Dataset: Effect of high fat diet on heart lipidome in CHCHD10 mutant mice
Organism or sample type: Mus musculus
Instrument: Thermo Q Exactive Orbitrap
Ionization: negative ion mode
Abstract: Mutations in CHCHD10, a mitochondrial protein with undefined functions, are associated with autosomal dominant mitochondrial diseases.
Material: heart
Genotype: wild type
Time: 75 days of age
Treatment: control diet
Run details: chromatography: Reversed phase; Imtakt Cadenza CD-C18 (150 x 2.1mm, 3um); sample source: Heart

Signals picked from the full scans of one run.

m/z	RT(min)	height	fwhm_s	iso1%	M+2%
460.2833	6.14	4.3e5	7	22	-
1129.6661	6.14	2.6e5	7	48	-
1078.6695	6.14	1.2e5	7	49	-
654.3113	6.14	1.1e5	9	-	-
397.3070	6.14	8.6e4	7	-	-
1557.0102	6.14	8.6e4	7	82	-
754.2486	6.14	7.7e4	9	-	-
681.4101	6.14	7.4e4	10	-	-
624.3517	6.14	7.2e4	7	-	-
841.3883	6.14	5.5e4	7	-	-
678.3111	6.14	5.3e4	10	-	-
806.5020	6.14	5.3e4	9	-	-
452.2783	6.16	5.2e5	8	-	-
1052.6540	6.16	4.8e5	7	50	19
1120.6375	6.16	2.3e5	8	59	-
1547.9861	6.16	1.6e5	5	54	-
1119.6266	6.16	1.6e5	8	-	-
299.2592	6.16	1.6e5	14	18	-
686.2603	6.16	1.5e5	9	-	-
834.5330	6.16	9.5e4	13	-	-
753.2424	6.16	9.0e4	10	-	-
1134.5803	6.16	8.4e4	5	108	-
540.6696	6.16	8.3e4	6	-	-
1155.6207	6.16	7.9e4	7	-	-
640.2558	6.16	6.5e4	8	-	-
710.2445	6.16	6.0e4	8	-	-
677.2804	6.16	5.6e4	12	-	-
615.2797	6.16	4.6e4	10	-	-
1530.9939	6.18	4.3e5	6	81	39
624.2916	6.18	3.9e5	9	-	-
670.2888	6.18	3.9e5	9	36	-
625.3108	6.18	3.5e5	12	37	-
1171.6397	6.18	3.0e5	7	64	-
1025.6345	6.18	2.5e5	7	58	42
293.1758	6.18	2.4e5	22	-	-
1087.6345	6.18	2.1e5	7	78	-
685.2537	6.18	1.9e5	9	-	-
1188.6240	6.18	1.6e5	6	-	-
1093.6218	6.18	1.4e5	7	63	-
1165.6208	6.18	1.3e5	6	-	-
